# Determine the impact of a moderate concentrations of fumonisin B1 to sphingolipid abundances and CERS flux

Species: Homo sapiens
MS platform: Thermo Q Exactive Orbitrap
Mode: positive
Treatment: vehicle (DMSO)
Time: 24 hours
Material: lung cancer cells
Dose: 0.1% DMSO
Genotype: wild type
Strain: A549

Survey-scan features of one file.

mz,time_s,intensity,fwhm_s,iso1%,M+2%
819.724,836,3.0e6,8,44,12
650.637,840,5.4e6,5,37,4
648.630,840,3.1e6,6,66,-
668.647,840,2.3e6,5,37,7
829.717,842,2.1e6,9,57,105
896.712,843,2.1e6,16,56,18
924.803,846,7.7e6,25,64,-
920.712,848,2.4e6,9,57,18
376.396,854,3.5e6,17,30,4
675.679,854,2.3e6,16,48,12
369.352,862,9.6e6,20,30,4
673.590,862,5.4e6,19,-,-
669.638,862,3.5e6,20,-,-
536.577,863,2.6e6,6,35,7
668.635,864,6.7e6,20,-,-
674.594,864,2.5e6,18,-,-
634.641,869,1.5e7,6,43,9
674.633,869,6.3e6,6,42,9
672.627,869,3.4e6,6,66,-
652.652,869,9.9e6,6,43,9
632.635,869,8.7e6,6,65,-
650.645,869,5.7e6,6,61,-
1390.977,870,2.6e6,8,88,41
980.279,870,3.9e6,6,94,87
1350.374,870,3.3e6,9,127,-
832.671,875,2.1e6,7,50,14
565.604,878,5.3e6,5,37,7
1416.993,883,3.5e6,8,84,38
872.711,884,5.5e6,16,56,17
872.773,884,2.5e6,16,-,-
647.459,886,4.0e6,6,43,10
867.818,887,1.7e7,17,58,-
898.727,888,5.6e6,11,53,18
880.719,895,3.6e6,12,-,-
881.722,897,2.3e6,11,34,7
1443.009,898,2.3e6,9,86,41
878.818,902,1.0e7,32,61,-
824.771,905,6.7e6,17,58,16
868.740,905,3.1e6,11,57,-
794.724,905,2.5e6,17,50,15
1054.298,915,2.7e6,6,98,89
1419.008,915,7.0e6,11,87,39
1423.963,916,3.3e6,10,89,38
900.802,918,2.1e6,116,-,-
893.834,918,1.5e7,17,62,-
895.840,921,2.8e6,16,-,-
1449.979,931,3.5e6,10,87,42
1445.024,931,7.8e6,10,90,42
950.818,934,5.0e6,26,66,-
947.881,934,2.7e6,20,64,-
874.727,936,2.3e6,12,53,15
895.759,936,4.5e6,14,31,-
820.740,936,2.5e6,35,56,17
968.771,937,2.4e6,12,65,27
894.756,938,7.0e6,15,-,-
900.743,947,3.6e6,13,57,20
1471.040,947,2.6e6,12,91,44
850.787,954,2.0e7,23,59,-
855.742,956,3.1e6,23,-,-
852.793,957,3.8e6,23,-,-
924.803,959,5.8e6,17,63,-
1421.024,959,2.7e6,9,92,38
994.787,970,2.2e6,13,71,-
904.834,972,6.4e6,42,62,-
920.771,972,4.5e6,33,63,-
369.352,974,6.5e6,13,29,4
1451.994,974,2.9e6,13,-,-
714.619,976,1.3e7,11,53,-
1447.039,976,6.7e6,13,85,-
719.574,976,4.2e6,12,48,14
1452.998,976,2.6e6,13,-,-
540.504,981,2.8e6,12,37,-
813.771,982,2.9e7,13,57,16
818.726,982,4.9e6,12,50,-
976.834,982,2.2e6,35,-,-
1473.055,991,3.4e6,12,78,45
919.849,994,9.7e6,16,61,20
896.771,997,3.0e6,20,61,20
970.787,997,2.8e6,15,73,27
1424.393,997,2.2e6,12,-,-
1426.392,998,3.1e6,12,82,-
647.647,999,2.3e6,12,45,14
376.396,1000,3.7e6,13,31,4
1425.394,1000,2.8e6,12,-,-
652.602,1000,2.2e6,12,42,10
876.802,1004,2.0e7,32,62,19
926.818,1004,3.5e6,31,-,-
881.757,1004,2.9e6,32,-,-
927.821,1007,2.3e6,30,-,-
645.558,1007,2.2e6,15,47,12
640.603,1007,2.3e6,14,44,-
950.818,1011,6.5e6,21,68,24
369.352,1011,5.2e6,22,30,-
1423.040,1012,2.4e6,9,87,44
690.619,1016,3.5e6,13,-,-
882.735,1027,5.2e6,8,67,20
796.740,1045,3.5e6,14,52,15
902.819,1051,2.8e6,23,61,-
731.693,1057,7.5e6,10,50,12
